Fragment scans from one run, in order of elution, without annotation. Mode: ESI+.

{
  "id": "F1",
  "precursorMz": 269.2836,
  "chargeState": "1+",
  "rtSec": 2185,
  "MZ": [98.9550, 54.9631, 56.9340, 97.0850, 69.0410, 83.0741, 111.0931, 81.0321, 209.2010, 125.1420, 123.0760, 213.2190, 121.0320],
  "I": [1000, 353, 156, 91, 91, 61, 55, 53, 49, 49, 47, 45, 43]
}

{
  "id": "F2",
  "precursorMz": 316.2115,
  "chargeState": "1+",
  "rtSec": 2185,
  "MZ": [216.1380, 56.9701, 121.0090, 140.0620, 204.1610, 148.9880, 81.0471, 176.0710, 102.0320, 91.0110, 71.0200, 203.2020, 281.2701, 139.0301, 123.0120, 122.0571, 93.0391, 228.0661, 83.0740, 214.1220, 150.0410, 186.0850, 185.1331, 159.0281, 202.8910, 99.0360, 85.0570, 95.0680, 253.2060, 227.0121, 91.9711, 260.1900, 259.8751, 111.0590, 257.1450, 196.1310],
  "I": [1000, 754, 644, 620, 606, 515, 401, 401, 391, 382, 373, 315, 308, 304, 282, 277, 264, 235, 229, 217, 213, 202, 194, 192, 179, 177, 172, 170, 170, 161, 155, 155, 155, 153, 153, 146]
}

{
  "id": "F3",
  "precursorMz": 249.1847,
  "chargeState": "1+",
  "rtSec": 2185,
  "MZ": [232.0720, 56.9621, 81.0621, 194.1651, 100.9631, 162.0151, 222.0270, 58.8970, 119.0220, 114.9471, 176.1320, 149.0140, 235.1641, 176.9941, 79.0790, 94.9810, 109.9931, 204.0560, 175.7950, 131.8951, 96.1020, 161.0531, 193.7890, 165.0691, 207.9230, 133.0740, 166.0791, 156.9690, 163.9640, 88.0801, 90.9900, 135.1020, 99.1251, 109.0540, 148.0540, 168.8790],
  "I": [1000, 900, 600, 468, 349, 270, 252, 237, 231, 212, 207, 196, 180, 171, 161, 146, 145, 142, 134, 128, 126, 124, 123, 121, 119, 118, 118, 117, 113, 112, 110, 106, 101, 98, 97, 95]
}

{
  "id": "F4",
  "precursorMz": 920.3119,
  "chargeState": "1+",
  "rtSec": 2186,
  "MZ": [239.0670, 225.0210, 299.1900, 221.0730, 295.1780, 167.0620, 369.1120, 148.8990, 776.5910, 227.0760, 281.1411, 386.9070, 313.1991, 354.9550, 147.0330, 757.3701, 285.1160, 835.6511, 322.0011, 507.0891, 91.0220, 860.5250, 306.1110, 758.7520, 808.6650, 524.4450, 782.7001, 597.6080, 749.3630, 894.0100, 815.5230, 617.0710, 834.0690],
  "I": [1000, 660, 462, 432, 374, 306, 266, 201, 172, 171, 118, 98, 97, 69, 67, 60, 57, 56, 56, 52, 51, 47, 47, 47, 47, 47, 45, 45, 44, 43, 42, 42, 41]
}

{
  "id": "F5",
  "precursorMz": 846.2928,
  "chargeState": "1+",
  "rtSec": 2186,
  "MZ": [239.1151, 221.0271, 299.0220, 286.2771, 295.1630, 225.0670, 166.9040, 369.0551, 183.9380, 149.0950, 227.0490, 313.2661, 355.0240, 544.5350, 663.4670, 626.6321, 374.0831, 520.4480, 721.7740, 97.0660, 312.7120, 610.8810, 91.0450, 416.1151, 310.3370, 563.7210, 629.4530, 636.6171],
  "I": [1000, 615, 591, 469, 451, 433, 295, 294, 210, 205, 112, 94, 75, 71, 66, 58, 56, 51, 48, 48, 47, 47, 46, 46, 44, 43, 42, 42]
}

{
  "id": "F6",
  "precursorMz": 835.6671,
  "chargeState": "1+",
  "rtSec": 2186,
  "MZ": [184.0880, 652.6050, 776.6390, 185.0470, 86.0280, 146.9680],
  "I": [1000, 544, 300, 136, 94, 51]
}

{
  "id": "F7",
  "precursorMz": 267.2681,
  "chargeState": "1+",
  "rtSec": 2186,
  "MZ": [56.9861, 249.0930, 149.1240, 98.9920, 69.0670, 147.0870, 95.0540, 97.0521, 123.1400, 151.1410, 81.0080, 137.0680, 192.9351, 179.1290, 83.0491, 207.1020, 165.1290, 135.0430, 121.1050, 84.9921, 101.0150, 197.1321, 119.1560, 169.1140, 55.0030, 107.0991, 105.0251, 164.8150, 154.9200, 175.1650, 125.0730, 224.9891, 92.9780, 133.1310, 153.0611, 111.0830],
  "I": [1000, 231, 189, 182, 172, 161, 149, 143, 143, 142, 141, 125, 123, 117, 115, 107, 105, 104, 102, 97, 84, 82, 80, 73, 69, 68, 66, 63, 62, 54, 53, 52, 51, 50, 49, 45]
}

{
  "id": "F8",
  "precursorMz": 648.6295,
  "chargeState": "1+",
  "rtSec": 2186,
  "MZ": [648.6280, 264.2940, 262.2080, 280.2710, 282.2390, 265.1830, 630.5110, 266.3300, 549.1331, 630.9470, 511.9691, 356.6790, 506.8711, 592.3691, 278.0630, 183.8470, 479.7890, 111.0470, 133.1500, 612.5590, 261.7880, 202.2251, 580.9740, 102.0840, 482.1091, 253.3021, 483.2460],
  "I": [1000, 723, 240, 103, 96, 87, 82, 79, 70, 63, 60, 43, 43, 43, 42, 39, 35, 32, 32, 32, 32, 32, 31, 30, 30, 30, 29]
}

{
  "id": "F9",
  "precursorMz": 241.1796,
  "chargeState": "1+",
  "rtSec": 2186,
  "MZ": [241.1790, 56.9931, 68.9870, 54.9130, 105.0770, 223.0091, 111.0231, 121.0630, 156.9971, 135.0590, 171.1700, 71.0230, 109.0050, 97.0950, 81.0771, 114.1211, 184.9160, 185.2360, 195.0080, 153.0480, 213.1321, 85.0331, 181.0980, 163.1170, 93.0701, 127.0450, 94.9741, 167.0281, 125.1510, 107.1231, 145.1571, 226.0930, 73.0330, 154.9720, 86.9741, 184.1001],
  "I": [1000, 371, 266, 210, 167, 167, 152, 151, 128, 109, 108, 108, 107, 102, 90, 82, 81, 79, 78, 77, 74, 73, 73, 72, 70, 68, 68, 65, 60, 59, 52, 50, 48, 47, 46, 42]
}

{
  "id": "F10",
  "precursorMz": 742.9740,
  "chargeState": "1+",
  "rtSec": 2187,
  "MZ": [184.0300, 619.9000, 537.9481, 495.9940, 440.7951, 495.6600, 510.7390, 412.0740, 577.7880, 570.4720, 469.0160, 383.3860, 511.1940, 512.6041, 524.8240, 482.7060, 620.4880, 525.2150, 710.9641, 238.9800, 454.1620, 496.4160, 701.0160, 683.5890, 149.1250, 467.7591, 646.1900, 683.2830, 571.9290, 427.0220, 382.8920, 509.7140, 518.4990, 524.0840, 502.4051, 125.1561],
  "I": [1000, 714, 401, 342, 246, 212, 200, 188, 127, 116, 112, 98, 94, 85, 83, 83, 81, 79, 77, 75, 73, 72, 71, 71, 69, 68, 67, 66, 64, 62, 59, 57, 56, 53, 52, 52]
}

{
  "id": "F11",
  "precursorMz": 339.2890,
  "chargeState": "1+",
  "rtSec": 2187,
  "MZ": [83.1080, 97.0591, 57.0231, 69.0360, 95.0470, 111.0390, 304.2790, 283.0960, 81.0640, 71.0421, 135.0871, 322.3460, 109.0861, 125.1570, 121.0090, 54.9150, 85.1220, 98.0870, 114.0910, 84.0321, 149.1691, 150.1370, 321.3380, 112.1210, 66.9801, 100.0671, 110.0630, 123.1440, 128.1240, 82.0520, 70.0720, 93.0250, 96.1260, 153.0130, 107.0710, 163.1460],
  "I": [1000, 955, 895, 770, 701, 646, 542, 506, 499, 430, 405, 394, 391, 366, 329, 328, 310, 302, 280, 277, 273, 248, 242, 226, 225, 217, 217, 208, 195, 189, 187, 178, 168, 164, 161, 161]
}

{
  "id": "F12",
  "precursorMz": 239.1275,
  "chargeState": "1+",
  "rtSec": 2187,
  "MZ": [239.1250, 221.0780, 91.0110, 72.9851, 57.0320, 105.0070, 89.0360, 95.0520, 132.9900, 80.9920, 123.0450, 59.0461, 169.0421, 69.0260, 97.0911, 83.0630, 161.1270, 85.0630, 162.9920, 137.1350, 183.0680, 121.0870, 119.0210, 109.0160, 193.1960, 134.9620, 106.9820, 149.1130, 71.0971, 177.1801, 67.0160, 125.0050, 111.1510, 42.9851, 152.9820, 174.9080],
  "I": [1000, 430, 289, 259, 192, 186, 180, 91, 86, 78, 75, 74, 62, 57, 55, 54, 53, 53, 51, 51, 50, 48, 48, 47, 42, 39, 37, 33, 33, 30, 29, 28, 23, 20, 20, 19]
}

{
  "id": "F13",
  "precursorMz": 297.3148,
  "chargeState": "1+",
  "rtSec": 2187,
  "MZ": [226.9881, 225.0620, 56.9540, 73.0210, 91.0020, 54.9160, 283.0300, 69.0350, 97.0540, 226.0590, 71.0690, 83.0090, 280.9690, 111.1400, 95.0700, 84.9970, 135.1310, 121.1290, 93.1061, 74.9520, 109.0990, 133.0590, 228.8160, 107.0260, 125.0640, 199.2390, 73.9550, 123.1110, 255.1331, 229.1950, 279.1250, 158.9391, 267.0650, 195.1920, 209.1881, 139.0660],
  "I": [1000, 333, 294, 234, 213, 207, 204, 198, 192, 166, 149, 145, 137, 123, 107, 100, 93, 90, 89, 89, 82, 80, 72, 61, 60, 59, 58, 57, 57, 57, 54, 53, 52, 51, 50, 49]
}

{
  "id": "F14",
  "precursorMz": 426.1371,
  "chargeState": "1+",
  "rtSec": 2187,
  "MZ": [355.9700, 229.0181, 383.8150, 271.0140, 101.0980, 349.0010, 70.9360, 370.0700, 409.4600, 56.9180, 356.8511, 89.0421, 397.9030, 81.1130, 369.7340, 408.3350, 88.0560, 184.0421, 248.8371, 238.8590],
  "I": [1000, 739, 457, 375, 204, 169, 86, 82, 80, 79, 77, 59, 57, 50, 46, 44, 43, 42, 41, 40]
}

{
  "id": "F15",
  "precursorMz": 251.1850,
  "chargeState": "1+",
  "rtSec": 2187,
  "MZ": [58.9710, 235.0390, 196.1120, 234.0631, 57.0150, 121.1350, 150.0001, 210.0030, 59.9001, 224.0660, 100.9520, 120.1350, 98.9680, 148.9841, 123.1141, 190.9800, 206.1941, 178.8931, 192.1590, 162.8470, 108.9100, 96.1021, 54.9741, 137.0281, 84.9800, 152.8930, 140.0140, 168.0541, 153.8100, 225.8640, 193.1370, 150.9560, 84.0260, 216.0801, 87.0570, 83.0480],
  "I": [1000, 913, 762, 586, 580, 356, 336, 336, 311, 257, 254, 231, 223, 179, 161, 119, 111, 110, 109, 105, 100, 99, 97, 90, 90, 90, 89, 86, 85, 82, 82, 73, 68, 67, 67, 66]
}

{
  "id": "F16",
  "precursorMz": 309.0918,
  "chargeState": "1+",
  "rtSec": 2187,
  "MZ": [59.0021, 123.0280, 57.0100, 117.0690, 83.0380],
  "I": [1000, 395, 122, 55, 42]
}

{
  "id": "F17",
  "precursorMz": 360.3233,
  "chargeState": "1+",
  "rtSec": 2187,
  "MZ": [128.9271, 185.1450, 95.1120, 343.3080, 342.8820, 109.0220, 105.0841, 99.0041, 301.0401, 70.9981, 245.0421, 99.9861, 343.8251, 237.2520, 97.1321, 73.9801, 164.9611, 217.1270, 319.1091, 83.9211, 201.0760, 149.1460, 235.0521, 186.1041, 163.8901, 285.3090, 82.9631, 258.9590, 57.0500, 333.3070, 137.1070, 305.3160, 147.0160, 119.0831, 263.2431, 173.1541],
  "I": [1000, 795, 758, 577, 554, 535, 498, 496, 443, 440, 409, 408, 358, 354, 339, 330, 318, 313, 311, 296, 293, 283, 280, 276, 270, 269, 255, 252, 247, 246, 234, 233, 228, 224, 224, 221]
}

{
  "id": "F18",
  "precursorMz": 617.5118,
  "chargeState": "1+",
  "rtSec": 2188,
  "MZ": [427.7961, 526.8660, 511.9060, 386.0591, 469.8220, 385.6530, 384.7751, 554.0560, 484.8560, 95.0971, 401.1000, 442.8930, 468.7510, 357.7210, 319.0231, 426.7520, 358.0420, 97.0300, 135.1690, 109.0810, 384.3531, 599.5060, 280.9820, 265.2661, 451.7100, 399.3370, 399.6790, 469.4150, 401.8700, 372.7350, 358.8510, 449.4170, 428.3850, 326.3190, 313.2730, 435.3270],
  "I": [1000, 699, 580, 563, 559, 394, 361, 331, 318, 256, 246, 236, 230, 228, 186, 182, 166, 130, 128, 128, 126, 119, 117, 117, 117, 111, 109, 108, 104, 99, 99, 95, 95, 88, 87, 87]
}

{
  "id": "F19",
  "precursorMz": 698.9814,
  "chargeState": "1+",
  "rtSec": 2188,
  "MZ": [239.0600, 225.0310, 299.0520, 221.0880, 240.0871, 635.1320, 295.0760, 222.0300, 370.1581, 300.0460, 225.9361, 148.9650, 296.0981, 532.9241, 167.0580, 369.1711, 556.9580, 514.8331, 313.0340, 429.9810, 314.1150, 530.0101, 91.0020, 280.9540, 490.5881, 223.1271, 356.8530, 388.4030, 227.8840, 445.8331, 285.0960, 491.1651, 592.8740, 388.7880, 355.9491, 513.1500],
  "I": [1000, 983, 694, 587, 568, 563, 507, 495, 467, 447, 350, 333, 328, 310, 271, 199, 198, 116, 100, 95, 94, 90, 88, 87, 76, 74, 74, 74, 74, 71, 70, 70, 70, 69, 67, 62]
}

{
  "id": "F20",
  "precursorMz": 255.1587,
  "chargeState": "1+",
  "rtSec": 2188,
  "MZ": [56.8980, 69.0171, 199.1680, 83.0030, 97.0590, 95.0800, 195.0360, 111.0411, 123.0770, 81.0250, 135.0980, 157.0460, 142.0811, 173.0140, 114.1550, 71.0130, 213.0130, 237.3010, 121.1230, 171.0450, 185.0491, 133.0080, 159.1170, 197.0051, 113.0500, 152.9931, 93.1010, 167.1550, 227.1840, 98.9790, 145.0481, 218.9981, 138.8330, 209.1050, 67.0390, 119.1510],
  "I": [1000, 885, 862, 635, 479, 365, 365, 319, 288, 272, 272, 271, 264, 256, 232, 224, 222, 222, 206, 202, 193, 182, 175, 171, 161, 157, 149, 147, 131, 128, 125, 122, 116, 112, 100, 98]
}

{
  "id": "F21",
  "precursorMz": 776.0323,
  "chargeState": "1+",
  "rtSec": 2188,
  "MZ": [510.8880, 716.0421, 384.7090, 468.7780, 426.7780, 542.9340, 514.8820, 606.0270, 578.7440, 316.3000, 527.0350, 356.8120, 579.1121, 469.1830, 591.9681, 483.7100, 399.8780, 400.7630, 184.0001, 442.5430, 315.2961, 472.6620, 484.0201, 553.0800, 515.6151, 564.6580, 511.3291, 495.8091, 537.8160, 441.6610, 441.9670, 551.8400, 146.8740, 525.7810, 440.8100, 427.3980],
  "I": [1000, 802, 635, 562, 530, 475, 454, 441, 436, 343, 339, 297, 291, 288, 284, 250, 227, 219, 191, 163, 150, 148, 145, 142, 141, 141, 132, 129, 114, 111, 107, 95, 92, 92, 89, 85]
}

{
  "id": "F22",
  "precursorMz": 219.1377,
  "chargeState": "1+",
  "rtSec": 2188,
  "MZ": [100.1301, 156.0720, 112.0310, 174.0690, 111.0500, 54.9690, 155.0340, 101.0330, 84.0850, 130.1211, 101.9940, 82.9910, 58.9630, 159.9201, 203.0210, 56.0420, 45.9380, 129.0120, 56.9570, 162.0480, 133.9640, 128.0990, 173.1370, 200.0120, 175.9690],
  "I": [1000, 613, 344, 267, 243, 159, 137, 134, 128, 121, 115, 101, 85, 84, 84, 81, 73, 72, 70, 64, 61, 54, 51, 49, 42]
}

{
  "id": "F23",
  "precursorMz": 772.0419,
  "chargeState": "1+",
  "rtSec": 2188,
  "MZ": [184.0140, 239.0700, 221.0820, 298.9970, 370.0410, 149.0080, 166.9890, 295.1941, 300.0650, 296.1251, 225.1420, 240.1960, 369.0481, 507.7870, 713.0240, 423.9110, 225.9351, 539.8560, 222.0090, 224.8040, 588.9180, 602.8900, 239.8400, 381.8661, 511.7540, 649.7061, 313.1641, 466.0200, 523.0460, 227.2230, 73.0270, 575.8450, 355.4001, 672.6490, 314.3770, 71.0410],
  "I": [1000, 676, 581, 447, 344, 296, 279, 250, 250, 241, 223, 205, 193, 184, 170, 169, 168, 163, 152, 143, 139, 137, 122, 119, 119, 114, 107, 101, 101, 100, 92, 88, 83, 80, 72, 70]
}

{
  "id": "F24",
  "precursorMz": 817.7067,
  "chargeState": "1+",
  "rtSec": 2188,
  "MZ": [184.0300, 184.9630, 758.5870, 186.0480, 86.0980],
  "I": [1000, 279, 114, 110, 72]
}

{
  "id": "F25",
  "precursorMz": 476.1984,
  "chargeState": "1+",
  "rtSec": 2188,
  "MZ": [142.0421, 372.0461, 202.2100, 298.1581, 149.0180, 300.9760, 239.0071, 88.0110, 226.1041, 223.1070, 167.8901, 240.0640, 227.0600, 240.9481, 224.9641, 297.1211, 296.1570, 167.0821, 358.0161, 149.9430, 222.0371, 122.9370, 302.2030, 121.0851, 150.9201, 56.9510, 220.8410, 300.2390, 81.1080, 71.0311, 219.1091, 384.9501, 301.8570, 461.6510, 255.0960, 371.0070],
  "I": [1000, 617, 416, 404, 396, 395, 381, 362, 360, 336, 318, 307, 299, 294, 279, 278, 267, 261, 251, 219, 212, 209, 201, 199, 187, 187, 180, 175, 173, 169, 169, 165, 163, 161, 157, 154]
}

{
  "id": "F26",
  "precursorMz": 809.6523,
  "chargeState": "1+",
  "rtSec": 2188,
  "MZ": [184.1420, 626.6260, 750.5680, 185.0441, 86.0460, 146.9440],
  "I": [1000, 220, 135, 129, 86, 61]
}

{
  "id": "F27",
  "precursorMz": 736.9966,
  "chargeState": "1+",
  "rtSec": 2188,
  "MZ": [659.0311, 510.9280, 619.6981, 468.9071, 553.0190, 427.0350, 384.9470, 513.9660, 449.3751, 525.9070, 297.1450, 508.3610, 613.5490, 102.0990, 184.0410, 463.5681, 528.9360, 495.8941, 512.6650, 462.9271, 452.8851, 659.3970, 441.2610, 399.7631, 398.7941, 483.5561, 537.9170, 635.2480, 553.9000, 374.7960, 384.3240, 608.1230, 371.6510, 540.0060, 483.9080, 95.0811],
  "I": [1000, 591, 494, 459, 419, 368, 311, 280, 262, 254, 234, 217, 209, 205, 204, 203, 202, 190, 180, 175, 170, 161, 153, 149, 148, 144, 139, 138, 136, 135, 132, 130, 130, 124, 122, 121]
}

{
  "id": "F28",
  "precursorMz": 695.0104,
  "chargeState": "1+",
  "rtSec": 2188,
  "MZ": [238.9740, 221.0300, 224.9480, 299.0521, 295.1121, 369.2630, 148.9230, 167.0030, 555.8860, 513.8030, 226.9970, 529.0040, 634.0701, 471.9021, 428.7820, 281.0471, 91.0151, 313.1890, 73.0590, 588.0811, 527.8830, 387.0300, 355.2810, 485.6530, 401.3091],
  "I": [1000, 867, 820, 703, 563, 496, 365, 331, 252, 162, 131, 130, 108, 93, 88, 86, 82, 74, 65, 65, 60, 58, 51, 51, 40]
}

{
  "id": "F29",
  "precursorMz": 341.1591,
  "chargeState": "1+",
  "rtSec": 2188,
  "MZ": [99.0640, 91.0181, 324.9730, 55.0500, 56.9750, 81.0250, 71.0380, 95.1121, 85.0940, 123.1021, 97.0580, 83.0570, 285.3221, 281.1700, 323.1710, 69.0720, 108.9830],
  "I": [1000, 779, 256, 152, 141, 97, 93, 83, 66, 66, 60, 53, 46, 43, 42, 42, 40]
}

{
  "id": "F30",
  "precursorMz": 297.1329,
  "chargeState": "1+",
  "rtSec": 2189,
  "MZ": [227.0090, 91.0120, 225.0580, 282.9950, 81.0040, 93.0130, 56.9651, 281.0140, 229.0910, 68.9940, 73.0100, 71.0400, 109.1060, 97.0440, 95.0880, 111.0560, 139.0610, 279.0900, 121.0920, 135.0530, 225.7680, 213.1491, 226.1160, 87.0980],
  "I": [1000, 327, 306, 230, 208, 145, 138, 127, 125, 123, 121, 97, 91, 85, 76, 68, 58, 55, 51, 50, 49, 49, 43, 42]
}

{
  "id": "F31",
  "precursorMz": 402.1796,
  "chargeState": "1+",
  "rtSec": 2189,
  "MZ": [227.0220, 71.0421, 241.1041, 149.0560, 226.0490, 56.9611, 228.0340, 222.0580, 224.1650, 225.0980, 362.9321, 202.1461, 298.0380, 241.9721, 240.0070, 147.0260, 363.3021, 109.0160, 223.0230, 113.1360, 168.9890, 285.1381, 83.0811, 298.3730, 149.9801, 297.0171, 299.9540, 80.9750, 296.1530, 302.1091, 151.9240, 85.0020, 300.8200, 166.9580, 101.9950, 316.1831],
  "I": [1000, 966, 941, 874, 732, 695, 681, 521, 510, 450, 448, 425, 386, 365, 360, 345, 307, 297, 291, 263, 261, 243, 242, 229, 228, 227, 220, 215, 214, 213, 207, 204, 202, 190, 188, 188]
}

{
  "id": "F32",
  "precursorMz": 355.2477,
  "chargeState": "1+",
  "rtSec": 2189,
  "MZ": [286.0440, 73.0390, 91.0161, 284.9830, 73.9931, 56.9840, 249.1320, 269.9530, 92.1030, 250.1120, 97.0571, 221.0270, 161.0750, 115.0661, 338.2950, 177.1180, 268.3071, 339.2530, 68.8830, 71.0370, 74.9670, 88.0161, 278.1480, 83.0420, 165.0761, 180.2010, 113.0451, 176.1580, 109.0931, 184.0190, 146.9800, 253.2410, 135.1300, 138.9410, 269.0960, 70.0610],
  "I": [1000, 616, 599, 307, 290, 277, 264, 198, 129, 126, 106, 96, 91, 91, 84, 81, 75, 75, 74, 68, 64, 63, 63, 60, 58, 56, 50, 50, 48, 48, 48, 48, 45, 43, 40, 40]
}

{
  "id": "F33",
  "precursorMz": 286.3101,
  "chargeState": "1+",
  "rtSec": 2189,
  "MZ": [57.0570, 85.0180, 70.9720, 269.9701, 200.9730, 69.0540, 121.1500, 162.8900, 97.0591, 109.1020, 151.1011, 98.9900, 83.1030, 250.9830, 208.9240, 233.1050, 110.9960, 160.8580, 54.9050, 218.9400, 105.0441, 123.1090, 152.9060, 243.8671, 96.0340, 155.9270, 213.0180, 188.0861, 110.0921, 244.9410, 69.9470, 81.0630, 146.9830, 56.0190, 199.1170, 240.1020],
  "I": [1000, 693, 464, 461, 315, 288, 255, 224, 212, 200, 181, 169, 165, 159, 151, 148, 140, 137, 130, 130, 124, 122, 118, 117, 112, 112, 111, 110, 100, 99, 98, 97, 97, 96, 94, 93]
}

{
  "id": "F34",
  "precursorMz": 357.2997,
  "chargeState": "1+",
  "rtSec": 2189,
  "MZ": [287.0171, 72.9600, 91.0370, 56.9921, 339.2120, 109.0360, 134.9851, 74.9410, 95.0581, 93.1020, 284.8381, 285.1790, 71.0660, 123.0110, 271.1760, 283.3491, 83.0840, 250.0690, 270.8430, 115.0460, 269.1261, 137.1051, 176.9790, 97.0581, 247.1480, 80.9940, 121.0301, 149.1250, 298.1511, 85.1020, 68.9550, 144.8591, 175.1301, 195.0280, 128.9491, 100.0850],
  "I": [1000, 685, 525, 307, 261, 260, 193, 187, 163, 161, 153, 151, 138, 128, 125, 114, 113, 111, 105, 101, 100, 94, 92, 90, 90, 87, 82, 77, 76, 74, 74, 71, 68, 67, 67, 63]
}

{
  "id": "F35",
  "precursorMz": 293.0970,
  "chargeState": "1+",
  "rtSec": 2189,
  "MZ": [123.0530, 101.0950, 148.9980, 197.1091, 57.0300, 58.9680, 95.0561, 109.0431, 232.9810, 275.1151, 137.0160, 81.0141, 237.0660],
  "I": [1000, 490, 185, 145, 98, 69, 61, 61, 51, 50, 49, 47, 42]
}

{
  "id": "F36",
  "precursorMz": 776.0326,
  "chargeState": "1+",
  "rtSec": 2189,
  "MZ": [512.8220, 580.9990, 516.9960, 717.9880, 544.8990, 429.0020, 470.7900, 608.0730, 386.7291, 593.8890, 528.8981, 443.8330, 485.8660, 511.8891, 486.9060, 565.9460, 554.9321, 469.7300, 516.6550, 523.6801, 553.8290, 525.8470, 467.9260, 543.9580, 484.7560, 401.7320, 612.9280, 513.2650, 497.8030, 586.7750, 566.9520, 515.7350, 427.7591, 551.8230, 426.9580, 384.8770],
  "I": [1000, 595, 550, 549, 527, 448, 424, 371, 354, 302, 295, 274, 263, 244, 241, 199, 188, 187, 177, 175, 154, 149, 142, 141, 134, 130, 122, 120, 114, 113, 110, 110, 108, 107, 102, 102]
}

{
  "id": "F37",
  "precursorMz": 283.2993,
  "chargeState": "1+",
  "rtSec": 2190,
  "MZ": [142.0961, 88.0601, 54.9160],
  "I": [1000, 360, 106]
}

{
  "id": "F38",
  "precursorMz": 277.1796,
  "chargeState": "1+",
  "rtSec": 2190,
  "MZ": [236.1350, 56.9431, 222.0530, 221.0361, 205.0981, 137.0670, 218.0510, 94.9641, 179.9951, 166.0081, 57.9471, 156.9660, 162.0570, 190.1910, 161.1421, 54.9870, 178.1110, 149.0790, 189.1830, 260.1001, 202.9711, 83.0561, 160.1810, 73.9221, 159.0441, 101.0690, 186.8251, 131.0201, 235.1050, 164.8011, 183.0671, 133.9101, 260.8840, 45.0341, 133.0420, 162.9260],
  "I": [1000, 716, 704, 417, 359, 304, 301, 293, 242, 241, 237, 233, 223, 213, 212, 200, 188, 179, 178, 143, 136, 135, 132, 123, 122, 122, 118, 117, 116, 114, 109, 106, 102, 102, 100, 99]
}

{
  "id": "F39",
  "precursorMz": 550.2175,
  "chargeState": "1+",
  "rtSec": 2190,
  "MZ": [426.7680, 468.8300, 385.0290, 356.6690, 510.9271, 239.9621, 221.0901, 241.1070, 497.2770, 238.9931, 223.0820, 298.0360, 222.1970, 372.1590, 297.0991, 300.9621, 227.0040, 398.7810, 383.9050, 425.8430, 242.1151, 299.9521, 223.9640, 224.9490, 296.1210, 228.0870, 440.1560, 301.8820],
  "I": [1000, 763, 726, 628, 251, 202, 126, 119, 113, 100, 88, 81, 81, 77, 72, 71, 70, 66, 61, 58, 57, 55, 53, 52, 43, 43, 42, 41]
}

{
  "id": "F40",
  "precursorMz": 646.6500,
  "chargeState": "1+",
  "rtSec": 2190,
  "MZ": [264.2820, 278.3060, 296.2701, 252.1830, 264.8500, 281.9550],
  "I": [1000, 507, 96, 72, 53, 52]
}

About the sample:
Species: Homo sapiens
Instrument: Orbitrap Eclipse
Sample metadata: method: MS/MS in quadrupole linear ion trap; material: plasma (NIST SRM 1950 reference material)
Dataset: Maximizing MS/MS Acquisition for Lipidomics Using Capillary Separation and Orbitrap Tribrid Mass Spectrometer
